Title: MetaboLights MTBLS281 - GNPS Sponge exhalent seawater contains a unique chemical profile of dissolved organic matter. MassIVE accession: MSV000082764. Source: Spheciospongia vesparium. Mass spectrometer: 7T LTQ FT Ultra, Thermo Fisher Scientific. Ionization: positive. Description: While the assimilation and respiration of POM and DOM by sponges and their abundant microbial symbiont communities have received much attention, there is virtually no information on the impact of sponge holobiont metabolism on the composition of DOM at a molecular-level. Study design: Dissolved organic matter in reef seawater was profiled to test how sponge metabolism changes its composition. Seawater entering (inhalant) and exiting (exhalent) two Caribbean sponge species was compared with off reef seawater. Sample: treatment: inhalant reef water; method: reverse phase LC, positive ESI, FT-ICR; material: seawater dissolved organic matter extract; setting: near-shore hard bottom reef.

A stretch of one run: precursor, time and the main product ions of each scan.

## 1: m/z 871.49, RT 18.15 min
383.103 [5]
385.459 [3]
400.193 [3]
403.217 [3]
467.086 [3]
469.298 [10]
473.188 [4]
524.159 [5]
596.480 [3]
604.397 [3]
605.322 [6]
630.292 [7]
632.225 [5]
637.257 [9]
647.367 [19]
648.457 [5]
655.284 [3]
656.277 [10]
656.887 [4]
657.419 [3]
666.426 [9]
673.263 [5]
674.407 [14]
675.322 [4]
678.363 [6]
739.614 [4]
770.475 [4]
771.316 [4]
808.469 [3]
835.053 [25]
836.412 [3]
841.607 [3]
843.470 [8]
852.393 [100]
853.357 [58]
854.092 [8]

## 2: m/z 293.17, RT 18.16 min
203.209 [2]
207.048 [2]
219.064 [9]
220.085 [3]
223.070 [2]
229.128 [3]
231.103 [3]
233.223 [6]
237.059 [3]
247.021 [17]
249.137 [5]
251.228 [3]
257.120 [12]
261.125 [3]
265.108 [10]
274.161 [2]
275.016 [100]
276.019 [3]

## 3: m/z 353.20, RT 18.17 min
255.028 [2]
267.274 [4]
273.286 [3]
277.231 [4]
289.068 [4]
291.064 [3]
293.173 [12]
295.120 [3]
297.137 [4]
299.090 [6]
307.086 [14]
308.219 [3]
309.216 [5]
317.087 [18]
317.912 [3]
321.278 [2]
323.223 [3]
325.183 [3]
335.065 [100]
336.204 [10]

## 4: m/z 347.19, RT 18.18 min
163.011 [5]
219.098 [3]
265.122 [5]
268.967 [4]
273.156 [4]
283.136 [4]
285.147 [2]
287.196 [8]
289.067 [4]
291.170 [3]
301.227 [17]
303.162 [5]
311.092 [15]
315.021 [3]
319.081 [8]
328.188 [2]
329.024 [100]
330.229 [7]

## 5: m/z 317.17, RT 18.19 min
123.096 [2]
135.992 [3]
199.139 [3]
207.048 [2]
215.186 [3]
219.164 [3]
225.250 [2]
229.065 [3]
233.106 [3]
235.134 [3]
241.114 [2]
243.159 [6]
253.180 [7]
255.192 [2]
257.163 [14]
259.221 [3]
261.166 [4]
263.194 [2]
271.090 [25]
273.173 [8]
275.139 [3]
281.194 [16]
284.979 [5]
289.211 [6]
299.131 [100]
300.325 [2]

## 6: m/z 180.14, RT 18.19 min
109.033 [3]
110.018 [5]
121.002 [6]
123.973 [100]
133.040 [3]
133.875 [3]
134.926 [4]
136.016 [10]
137.009 [24]
138.034 [27]
139.092 [2]
145.000 [8]
152.063 [20]
162.036 [51]
163.119 [3]
165.099 [9]

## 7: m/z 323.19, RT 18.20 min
180.995 [2]
213.041 [2]
223.146 [3]
231.075 [3]
235.023 [3]
238.996 [3]
249.014 [2]
259.181 [4]
261.139 [4]
263.274 [7]
274.915 [2]
277.124 [18]
278.113 [2]
279.045 [3]
281.150 [4]
287.042 [21]
291.148 [8]
294.992 [6]
305.086 [100]
306.127 [3]

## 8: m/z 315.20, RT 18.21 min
159.029 [2]
187.139 [2]
198.947 [2]
213.188 [3]
217.058 [3]
229.169 [2]
231.178 [3]
237.242 [3]
241.080 [7]
251.118 [10]
253.192 [3]
255.212 [5]
259.231 [3]
269.138 [11]
271.244 [5]
273.060 [3]
279.094 [12]
283.058 [2]
287.062 [4]
297.109 [100]

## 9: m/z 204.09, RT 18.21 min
125.888 [58]
137.950 [9]
143.932 [4]
156.050 [2]
158.186 [3]
161.096 [4]
162.160 [4]
167.920 [39]
175.989 [7]
185.946 [100]
187.002 [3]
204.090 [15]

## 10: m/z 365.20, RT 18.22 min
235.100 [2]
237.156 [2]
248.071 [2]
249.131 [3]
277.017 [2]
282.994 [2]
285.210 [2]
287.135 [3]
289.244 [2]
291.072 [2]
301.141 [11]
302.232 [2]
303.267 [2]
305.198 [8]
319.148 [18]
320.041 [3]
321.152 [4]
323.150 [4]
328.978 [17]
333.181 [3]
335.183 [3]
336.086 [2]
337.086 [6]
346.268 [13]
347.111 [100]
348.157 [8]

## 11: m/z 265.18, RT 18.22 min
99.948 [7]
110.945 [2]
137.019 [5]
147.016 [4]
153.053 [2]
154.926 [3]
158.988 [4]
177.180 [5]
187.028 [6]
190.993 [4]
201.034 [5]
203.012 [3]
205.013 [11]
207.060 [5]
209.046 [6]
219.160 [13]
221.203 [6]
223.080 [5]
229.099 [7]
233.020 [3]
237.035 [6]
247.062 [100]
247.967 [4]

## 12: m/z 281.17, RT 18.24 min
153.083 [2]
160.991 [2]
169.176 [2]
203.073 [3]
207.137 [3]
216.943 [6]
221.103 [5]
223.155 [3]
225.199 [3]
235.160 [12]
237.274 [5]
239.115 [4]
245.074 [12]
249.068 [4]
253.108 [11]
263.041 [100]
264.003 [21]

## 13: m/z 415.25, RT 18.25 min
149.144 [2]
217.248 [2]
233.047 [5]
249.112 [2]
251.045 [5]
259.269 [3]
269.148 [2]
277.249 [2]
282.998 [3]
287.204 [5]
288.265 [5]
299.102 [4]
305.100 [3]
323.141 [3]
325.030 [3]
339.005 [3]
341.160 [5]
351.224 [7]
353.034 [5]
355.253 [5]
356.253 [2]
357.092 [3]
359.192 [4]
361.317 [4]
369.143 [23]
370.075 [4]
371.083 [10]
373.084 [3]
379.122 [29]
383.200 [5]
385.198 [3]
387.086 [7]
388.129 [3]
396.655 [7]
397.160 [100]
398.057 [4]

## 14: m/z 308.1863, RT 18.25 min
120.040 [2]
166.054 [9]
176.134 [29]
194.147 [17]
203.175 [2]
213.952 [2]
234.101 [5]
236.126 [2]
247.142 [3]
248.195 [3]
251.820 [3]
261.294 [5]
262.059 [28]
262.967 [7]
264.242 [3]
266.083 [6]
272.023 [7]
280.258 [8]
289.153 [17]
290.089 [100]
291.120 [23]

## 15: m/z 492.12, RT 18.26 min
213.039 [4]
218.120 [3]
328.252 [5]
329.018 [3]
337.116 [18]
338.183 [6]
345.920 [6]
364.067 [7]
392.354 [5]
397.143 [6]
405.213 [4]
412.436 [3]
423.365 [3]
425.424 [3]
429.008 [24]
430.270 [5]
431.229 [15]
437.157 [5]
438.349 [3]
438.856 [4]
439.366 [9]
445.109 [9]
446.095 [7]
447.030 [29]
448.258 [5]
450.140 [4]
454.677 [4]
455.361 [8]
456.148 [27]
457.111 [16]
461.913 [6]
464.068 [4]
465.177 [3]
473.215 [49]
474.179 [100]
475.117 [33]

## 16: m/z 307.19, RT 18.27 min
193.121 [2]
197.151 [2]
201.243 [2]
205.117 [2]
223.061 [2]
243.173 [5]
245.221 [4]
247.167 [8]
249.187 [4]
251.183 [2]
261.099 [23]
262.031 [2]
263.070 [5]
270.989 [17]
274.982 [3]
279.077 [6]
288.214 [8]
289.129 [100]
290.207 [5]

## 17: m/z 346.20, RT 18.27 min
111.058 [5]
132.033 [3]
134.061 [7]
171.041 [2]
182.933 [2]
183.963 [5]
188.187 [4]
192.064 [2]
202.174 [17]
210.109 [3]
215.091 [18]
218.075 [14]
218.897 [2]
234.022 [3]
236.015 [38]
244.123 [25]
262.105 [11]
266.257 [3]
269.120 [3]
274.235 [4]
282.243 [3]
282.926 [2]
286.226 [2]
300.104 [23]
301.001 [5]
301.922 [5]
310.229 [7]
313.964 [7]
318.128 [27]
319.041 [2]
327.104 [6]
328.006 [100]
329.023 [15]

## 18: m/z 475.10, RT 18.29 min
273.073 [2]
285.166 [3]
293.142 [2]
329.114 [3]
347.224 [5]
348.175 [3]
365.292 [2]
366.937 [3]
393.091 [2]
411.132 [18]
413.084 [5]
414.331 [2]
415.191 [8]
416.381 [2]
421.448 [5]
427.323 [3]
428.181 [5]
428.973 [25]
430.121 [6]
431.178 [10]
432.348 [3]
438.204 [11]
439.125 [25]
439.996 [6]
442.204 [3]
447.338 [2]
456.212 [40]
457.108 [100]
458.153 [4]

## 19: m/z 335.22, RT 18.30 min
205.143 [2]
207.105 [2]
208.123 [2]
219.242 [2]
229.230 [3]
234.972 [3]
243.272 [3]
247.156 [3]
253.112 [4]
257.139 [3]
261.204 [2]
271.194 [10]
273.246 [2]
275.101 [8]
277.091 [2]
281.156 [3]
289.090 [16]
291.134 [4]
299.045 [23]
303.101 [8]
307.231 [2]
317.147 [100]
317.960 [3]

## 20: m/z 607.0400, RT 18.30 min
173.064 [4]
225.097 [4]
301.031 [4]
325.119 [5]
345.118 [4]
371.339 [3]
418.312 [4]
435.175 [3]
461.375 [4]
475.193 [3]
478.819 [5]
479.330 [4]
480.408 [5]
491.397 [4]
501.071 [11]
519.543 [4]
527.250 [4]
528.299 [3]
531.293 [3]
541.977 [3]
543.047 [7]
545.496 [6]
547.091 [4]
552.169 [3]
560.140 [3]
561.331 [5]
562.454 [5]
563.226 [12]
570.266 [15]
571.227 [29]
574.275 [4]
588.188 [34]
589.083 [100]
590.070 [5]
597.821 [6]
598.806 [3]

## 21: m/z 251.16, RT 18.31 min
135.003 [3]
149.091 [2]
177.059 [4]
186.955 [4]
188.944 [4]
191.117 [5]
193.115 [2]
195.033 [3]
205.064 [16]
207.056 [6]
209.060 [5]
215.100 [10]
219.080 [3]
221.060 [2]
223.170 [7]
233.071 [100]
234.229 [3]

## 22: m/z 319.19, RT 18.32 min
161.178 [3]
175.161 [2]
181.041 [2]
187.066 [2]
193.030 [3]
219.177 [3]
229.041 [2]
231.026 [2]
239.068 [2]
241.207 [3]
244.995 [4]
255.221 [4]
257.082 [4]
259.064 [10]
261.166 [2]
273.214 [13]
275.272 [5]
277.051 [4]
283.155 [15]
287.196 [2]
289.082 [2]
291.092 [10]
301.118 [100]
302.016 [2]

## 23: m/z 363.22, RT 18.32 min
217.155 [3]
235.069 [3]
250.984 [2]
261.179 [3]
283.141 [2]
285.147 [4]
291.051 [2]
299.124 [8]
303.190 [9]
317.102 [11]
318.141 [3]
319.262 [6]
327.142 [21]
331.248 [3]
334.086 [2]
335.195 [3]
344.343 [6]
345.121 [100]
346.065 [5]

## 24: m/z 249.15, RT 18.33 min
94.919 [3]
123.094 [2]
136.969 [2]
152.946 [2]
159.081 [2]
161.087 [3]
162.995 [2]
164.874 [2]
172.973 [2]
175.032 [4]
185.036 [4]
187.085 [5]
189.109 [21]
193.095 [7]
202.982 [20]
205.209 [4]
207.088 [8]
213.032 [7]
217.059 [4]
220.982 [7]
231.009 [100]
232.070 [4]

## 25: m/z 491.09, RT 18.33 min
189.215 [3]
207.185 [3]
227.160 [3]
266.960 [2]
283.167 [2]
327.178 [15]
337.066 [13]
345.148 [20]
346.201 [12]
363.127 [14]
398.332 [3]
409.252 [5]
410.692 [3]
413.247 [5]
416.092 [3]
417.453 [3]
427.090 [16]
428.260 [7]
429.254 [5]
430.327 [13]
431.275 [7]
435.280 [3]
436.999 [6]
444.374 [3]
445.109 [19]
445.867 [6]
447.415 [5]
448.280 [3]
454.243 [6]
454.773 [14]
455.359 [12]
463.166 [2]
472.696 [95]
473.254 [100]
474.163 [7]
482.778 [2]

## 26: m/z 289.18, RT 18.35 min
150.963 [27]
171.066 [2]
173.153 [3]
181.166 [2]
187.169 [4]
189.053 [3]
191.146 [2]
205.014 [2]
211.244 [3]
213.159 [5]
215.103 [3]
217.091 [3]
225.278 [5]
227.115 [2]
229.058 [12]
231.043 [3]
233.150 [7]
235.134 [3]
243.073 [18]
245.071 [6]
247.069 [5]
253.049 [12]
257.049 [3]
261.172 [7]
271.125 [100]
272.106 [3]
289.176 [7]

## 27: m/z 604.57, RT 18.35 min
378.369 [3]
386.228 [3]
406.155 [4]
417.152 [4]
440.241 [3]
441.279 [3]
452.445 [5]
459.037 [4]
475.719 [5]
477.231 [7]
499.080 [4]
501.936 [4]
517.302 [5]
519.266 [6]
528.289 [4]
537.321 [6]
540.405 [7]
541.115 [11]
543.337 [10]
545.068 [4]
548.135 [4]
551.067 [9]
557.860 [3]
558.909 [5]
559.516 [6]
560.413 [8]
561.288 [6]
562.933 [16]
566.337 [8]
568.156 [20]
569.097 [10]
576.408 [13]
585.595 [9]
586.235 [100]
587.112 [89]
594.747 [5]

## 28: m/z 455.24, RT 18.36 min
199.101 [2]
309.969 [2]
312.776 [3]
325.151 [2]
331.233 [3]
341.221 [4]
345.226 [3]
349.229 [3]
355.064 [2]
375.329 [2]
377.243 [3]
381.175 [4]
384.199 [2]
391.187 [8]
393.358 [7]
395.225 [3]
400.473 [2]
401.246 [7]
409.054 [19]
410.113 [8]
411.108 [13]
412.309 [3]
413.380 [2]
419.142 [20]
420.209 [6]
423.020 [3]
427.228 [5]
436.317 [10]
437.186 [100]
438.076 [11]

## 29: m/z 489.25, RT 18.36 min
231.090 [2]
267.185 [3]
329.218 [2]
331.199 [2]
343.168 [6]
344.005 [2]
355.074 [4]
361.193 [3]
363.895 [4]
371.344 [6]
375.403 [3]
383.239 [4]
387.250 [2]
389.478 [4]
397.184 [5]
398.109 [3]
405.430 [3]
406.417 [2]
407.396 [4]
415.158 [3]
425.276 [8]
426.032 [2]
427.243 [6]
429.255 [29]
430.284 [9]
435.327 [9]
443.125 [24]
444.282 [8]
445.201 [10]
446.227 [3]
452.263 [5]
453.237 [27]
454.120 [2]
470.294 [15]
471.091 [100]
472.057 [11]

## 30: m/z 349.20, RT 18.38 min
247.271 [2]
265.068 [2]
267.048 [5]
275.040 [3]
277.261 [2]
285.069 [6]
287.238 [2]
289.150 [5]
303.080 [12]
305.124 [3]
313.084 [15]
317.193 [3]
321.029 [3]
331.015 [100]
331.986 [3]

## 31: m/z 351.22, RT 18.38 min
259.249 [2]
267.139 [2]
269.068 [3]
271.220 [4]
275.302 [2]
277.143 [3]
287.076 [6]
289.114 [5]
291.112 [10]
293.271 [3]
295.243 [3]
305.156 [16]
306.180 [3]
307.140 [3]
315.142 [22]
316.075 [3]
319.180 [3]
323.279 [7]
333.036 [100]
334.003 [7]

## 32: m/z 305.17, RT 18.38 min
173.142 [2]
187.051 [2]
189.157 [2]
201.090 [2]
205.182 [2]
207.097 [2]
217.132 [4]
221.190 [3]
223.192 [2]
227.137 [4]
229.129 [3]
231.094 [4]
233.161 [2]
243.106 [2]
245.086 [14]
247.183 [6]
249.106 [6]
259.083 [20]
261.150 [4]
263.121 [7]
269.181 [14]
273.083 [5]
277.188 [4]
286.192 [7]
287.063 [100]
288.156 [4]

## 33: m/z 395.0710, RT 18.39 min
123.135 [3]
124.088 [3]
151.137 [4]
152.069 [8]
162.140 [6]
163.105 [5]
167.008 [3]
169.010 [20]
170.090 [26]
180.148 [7]
190.067 [3]
191.045 [4]
192.049 [4]
197.057 [5]
198.024 [5]
218.034 [4]
236.040 [23]
237.236 [3]
254.143 [28]
268.179 [100]
269.024 [5]
289.169 [3]
332.282 [5]
333.171 [10]
335.130 [6]
349.106 [4]
350.151 [9]
350.997 [14]
352.018 [7]
359.144 [3]
360.121 [4]
360.948 [5]
368.152 [6]
377.131 [38]
378.142 [47]
379.008 [9]

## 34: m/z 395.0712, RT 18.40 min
122.917 [5]
134.978 [2]
140.997 [3]
149.135 [2]
150.990 [15]
161.099 [4]
162.944 [4]
164.992 [4]
166.989 [6]
168.994 [45]
175.134 [3]
179.094 [4]
181.107 [3]
189.143 [3]
190.063 [3]
193.074 [6]
197.041 [5]
207.096 [2]
217.179 [5]
235.115 [30]
253.098 [23]
267.150 [100]
331.223 [2]
349.156 [6]
359.168 [3]
376.118 [3]
377.178 [18]

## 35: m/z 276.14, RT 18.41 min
160.133 [4]
162.086 [3]
164.082 [7]
173.098 [4]
176.105 [4]
178.017 [3]
180.038 [11]
186.061 [7]
195.065 [2]
198.213 [4]
201.222 [5]
202.125 [3]
206.159 [4]
208.220 [2]
212.104 [4]
214.270 [7]
215.160 [4]
216.200 [14]
217.074 [9]
218.240 [4]
229.189 [4]
230.106 [22]
230.999 [5]
232.094 [6]
234.208 [7]
240.059 [6]
244.081 [8]
246.045 [3]
248.142 [26]
258.119 [100]
259.151 [7]
261.138 [9]

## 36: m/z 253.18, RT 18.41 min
132.944 [3]
147.107 [4]
151.099 [4]
165.098 [3]
175.093 [5]
183.123 [4]
191.005 [2]
193.038 [29]
195.055 [5]
197.144 [9]
206.967 [15]
208.144 [3]
209.128 [3]
211.063 [7]
217.194 [9]
221.162 [4]
223.151 [4]
225.051 [8]
232.227 [3]
234.277 [2]
235.117 [100]
236.099 [4]

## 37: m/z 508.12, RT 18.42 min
332.110 [6]
333.997 [4]
344.220 [4]
351.171 [4]
377.168 [5]
381.209 [8]
399.382 [4]
418.012 [5]
421.332 [6]
426.389 [10]
429.295 [6]
443.396 [6]
444.183 [13]
444.859 [22]
445.371 [4]
446.320 [5]
449.358 [8]
450.448 [5]
453.211 [6]
454.296 [6]
455.178 [4]
461.343 [11]
462.155 [22]
463.165 [23]
464.422 [8]
465.132 [5]
471.260 [12]
472.099 [13]
473.171 [17]
476.180 [7]
479.088 [16]
489.153 [55]
490.162 [100]
491.014 [65]
491.882 [4]
499.107 [4]

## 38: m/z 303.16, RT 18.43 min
159.184 [3]
172.976 [3]
175.104 [3]
176.969 [3]
187.189 [3]
189.156 [3]
193.158 [2]
197.180 [3]
201.014 [8]
203.162 [13]
205.151 [5]
213.017 [3]
216.189 [2]
217.096 [2]
219.089 [4]
223.221 [3]
225.179 [6]
227.046 [10]
229.090 [5]
232.967 [3]
239.228 [4]
241.013 [4]
243.108 [18]
245.072 [37]
247.205 [6]
257.082 [26]
258.032 [3]
259.174 [7]
260.151 [3]
261.077 [63]
267.093 [13]
273.021 [3]
275.108 [8]
284.268 [5]
285.135 [100]
286.133 [6]

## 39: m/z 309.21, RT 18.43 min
159.167 [2]
181.045 [2]
201.052 [2]
209.260 [2]
225.189 [2]
231.101 [3]
245.181 [3]
247.047 [3]
249.107 [8]
251.066 [2]
255.242 [3]
263.104 [14]
265.212 [5]
273.084 [13]
277.181 [4]
279.160 [3]
281.120 [5]
290.213 [4]
291.132 [100]
292.003 [5]

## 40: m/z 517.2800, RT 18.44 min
311.135 [2]
329.241 [3]
371.227 [2]
389.152 [11]
391.202 [2]
398.833 [3]
435.302 [7]
439.236 [3]
441.269 [2]
446.424 [2]
453.171 [4]
454.057 [3]
455.264 [6]
457.048 [5]
462.989 [5]
471.237 [17]
472.132 [4]
472.945 [5]
479.313 [2]
481.161 [19]
485.186 [4]
487.056 [2]
489.167 [2]
499.142 [100]
500.166 [10]
507.865 [2]
